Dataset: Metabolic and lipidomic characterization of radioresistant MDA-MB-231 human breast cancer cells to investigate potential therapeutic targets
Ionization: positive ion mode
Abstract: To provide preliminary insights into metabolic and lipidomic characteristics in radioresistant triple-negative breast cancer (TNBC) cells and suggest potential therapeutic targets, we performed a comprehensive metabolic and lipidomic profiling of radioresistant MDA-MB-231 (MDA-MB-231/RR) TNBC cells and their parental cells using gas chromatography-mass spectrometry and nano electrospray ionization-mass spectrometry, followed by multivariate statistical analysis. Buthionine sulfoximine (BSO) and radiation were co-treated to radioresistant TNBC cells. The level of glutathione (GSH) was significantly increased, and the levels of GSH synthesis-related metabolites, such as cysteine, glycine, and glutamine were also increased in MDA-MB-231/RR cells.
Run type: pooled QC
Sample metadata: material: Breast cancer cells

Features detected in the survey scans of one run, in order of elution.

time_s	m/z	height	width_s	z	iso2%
17	1034.2	2.6e4	11	-	-
17	607.0	2.6e4	6	-	-
17	798.3	2.2e4	8	-	-
17	626.7	2.0e4	3	-	-
17	719.5	1.8e4	2	-	-
17	720.1	3.6e4	2	-	-
17	790.5	2.4e4	3	1	-
17	591.1	1.8e4	6	-	-
17	984.5	2.0e4	3	-	-
17	686.9	1.9e4	8	-	-
17	782.6	3.3e4	7	-	-
17	703.4	2.7e4	6	-	-
17	796.4	2.5e4	7	-	-
17	612.1	2.0e4	2	-	-
17	806.6	2.0e4	8	-	-
17	592.9	3.2e4	12	-	-
17	896.4	2.8e4	1	-	-
17	562.8	2.7e4	1	-	-
17	610.4	2.5e4	1	-	-
17	811.0	2.1e4	2	-	-
17	750.3	1.9e4	2	-	-
17	814.8	3.2e4	3	-	-
17	824.5	2.7e4	9	-	-
17	1169.1	2.3e4	1	-	-
17	822.3	2.2e4	10	-	-
17	716.4	2.0e4	3	-	-
17	1055.6	2.6e4	1	-	-
17	805.6	2.4e4	2	1	-
17	776.8	1.9e4	14	-	-
18	895.7	3.3e4	10	-	-
18	986.2	2.6e4	10	-	-
18	752.4	2.5e4	3	-	-
18	612.7	2.3e4	6	-	-
18	504.7	2.2e4	0	-	-
18	1172.6	2.1e4	1	-	-
18	707.4	1.9e4	3	-	-
18	985.4	2.5e4	9	-	-
18	1014.2	2.4e4	3	-	-
18	1043.8	2.2e4	6	-	-
18	1072.1	2.1e4	4	-	-
18	811.2	2.0e4	10	-	-
18	794.6	1.9e4	7	-	-
18	480.6	1.8e4	2	-	-
18	617.1	1.8e4	6	-	-
18	733.2	2.8e4	2	-	-
18	732.0	2.4e4	1	-	-
18	832.6	2.1e4	1	-	-
18	944.0	2.1e4	3	-	-
18	625.9	2.0e4	11	-	-
18	921.4	1.9e4	2	-	-
18	810.5	3.0e4	7	-	-
18	768.5	2.7e4	5	-	-
18	622.9	2.3e4	17	-	-
18	719.4	2.3e4	3	-	-
18	911.6	2.1e4	1	-	-
18	1070.0	1.9e4	2	-	-
18	780.5	1.8e4	3	-	-
18	564.2	2.5e4	4	-	-
18	504.6	2.0e4	6	-	-
18	607.8	2.0e4	4	-	-
18	812.6	2.6e4	4	-	-
18	593.9	2.5e4	7	-	-
18	1043.3	2.3e4	1	-	-
18	814.0	2.3e4	2	-	-
18	1033.2	2.1e4	5	-	-
18	832.4	2.6e4	10	-	-
18	576.2	2.3e4	8	-	-
18	537.2	2.2e4	7	-	-
18	730.5	2.2e4	7	1	-
18	772.7	2.0e4	16	-	-
18	813.3	2.0e4	6	-	-
18	578.0	2.8e4	10	-	-
18	808.6	2.6e4	9	-	-
18	607.2	2.6e4	2	-	-
18	627.0	2.5e4	17	-	-
18	822.5	2.5e4	11	-	-
18	811.4	2.3e4	6	-	-
18	809.5	2.3e4	7	-	-
18	608.0	2.0e4	2	-	-
18	1037.7	1.8e4	5	-	-
19	595.3	3.0e4	6	-	-
19	562.7	2.5e4	1	-	-
19	630.7	2.2e4	3	-	-
19	747.8	2.0e4	4	-	-
19	685.2	2.0e4	3	-	-
19	778.3	1.9e4	3	-	-
19	670.2	1.8e4	3	-	-
19	626.8	2.7e4	13	-	-
19	826.4	2.2e4	2	-	-
19	794.4	2.2e4	10	-	-
19	632.5	1.9e4	6	-	-
19	821.9	1.9e4	5	-	-
19	703.4	2.7e4	6	-	-
19	1034.5	2.4e4	6	-	-
19	580.0	2.2e4	2	-	-
19	565.3	2.1e4	2	-	-
19	811.7	2.0e4	7	-	-
19	833.8	2.7e4	4	-	-
19	616.9	2.2e4	10	1	-
19	735.4	2.2e4	6	-	-
19	684.0	2.0e4	5	-	-
19	719.1	2.0e4	1	-	-
19	748.4	2.5e4	3	-	-
19	746.9	2.0e4	1	-	-
19	601.1	1.9e4	2	-	-
19	565.1	2.5e4	7	-	-
19	797.7	2.2e4	9	-	-
19	627.6	2.1e4	3	-	-
19	813.6	2.0e4	6	-	-
19	1041.3	2.0e4	6	-	-
19	829.2	1.9e4	1	-	-
19	896.3	1.9e4	2	1	-
19	1036.7	2.8e4	5	-	-
19	822.8	2.7e4	6	-	-
19	775.9	2.7e4	2	-	-
19	1035.8	2.5e4	9	1	-
19	704.4	2.4e4	6	-	-
19	616.7	2.3e4	3	-	-
20	590.6	2.3e4	4	-	-
20	1035.3	2.3e4	3	-	-
20	831.8	2.2e4	5	-	-
20	676.3	1.9e4	7	-	-
20	785.5	2.8e4	1	-	-
20	834.6	2.7e4	15	-	-
20	815.1	2.7e4	5	-	-
20	798.6	2.4e4	10	-	-
20	896.9	2.4e4	4	-	-
20	590.8	2.2e4	11	-	-
20	1008.8	2.1e4	1	-	-
20	833.2	2.7e4	9	-	-
20	579.3	2.6e4	5	-	-
20	1033.7	2.4e4	5	-	-
20	706.6	2.4e4	7	1	-
20	824.2	2.9e4	1	-	-
20	798.9	2.7e4	12	-	-
20	614.8	2.1e4	7	-	-
20	585.0	2.0e4	7	-	-
20	759.0	3.5e4	7	-	-
20	774.7	2.4e4	10	-	-
20	522.6	2.3e4	1	-	-
20	1087.6	2.1e4	2	-	-
20	772.6	2.1e4	10	-	-
20	599.1	1.9e4	1	-	-
20	1155.6	1.9e4	1	-	-
20	769.5	1.8e4	3	-	-
20	828.4	1.8e4	7	-	-
20	718.5	2.9e4	8	-	-
20	816.9	2.7e4	4	-	-
20	735.5	2.6e4	6	-	-
20	1038.3	2.5e4	6	-	-
20	842.6	2.4e4	8	1	-
20	823.2	2.4e4	8	-	-
20	744.5	2.1e4	3	-	-
20	792.4	2.1e4	3	1	-
20	805.9	2.0e4	6	-	-
20	522.4	1.9e4	7	-	-
20	1010.3	3.8e4	4	-	-
20	762.0	3.7e4	1	1	-
20	480.7	2.1e4	1	-	-
20	908.0	2.0e4	1	-	-
20	825.4	2.0e4	4	-	-
20	775.0	2.9e4	9	-	-
20	703.1	2.4e4	5	-	-
20	748.5	2.2e4	3	1	-
20	522.8	1.9e4	3	-	-
21	609.9	3.2e4	4	-	-
21	720.0	2.7e4	2	-	-
21	815.8	2.5e4	1	-	-
21	747.5	2.5e4	8	-	-
21	626.6	2.4e4	8	-	-
21	1038.5	2.2e4	4	-	-
21	775.3	2.0e4	3	-	-
21	596.2	2.0e4	3	-	-
21	816.1	3.0e4	6	-	-
21	985.3	2.9e4	10	1	-
21	814.5	2.7e4	4	-	-
21	796.8	2.6e4	5	-	-
21	704.7	2.4e4	6	-	-
21	642.2	2.0e4	4	-	-
21	596.0	2.7e4	9	-	-
21	832.4	2.5e4	6	-	-
21	826.1	2.3e4	3	-	-
21	633.0	2.1e4	1	-	-
21	895.6	3.8e4	4	-	-
21	794.4	2.1e4	3	-	-
21	641.4	1.9e4	4	-	-
21	611.3	2.7e4	3	-	-
21	783.5	2.6e4	6	-	-
21	795.5	2.1e4	8	-	-
21	843.0	1.9e4	2	-	-
21	836.4	1.9e4	2	1	-
21	895.6	3.2e4	5	-	-
21	842.3	2.8e4	2	-	-
21	825.1	2.4e4	6	-	-
21	825.8	2.3e4	3	-	-
21	1168.1	2.2e4	2	1	-
21	809.9	2.2e4	3	-	-
21	577.7	2.1e4	1	-	-
21	833.6	2.1e4	9	-	-
21	814.8	2.9e4	10	-	-
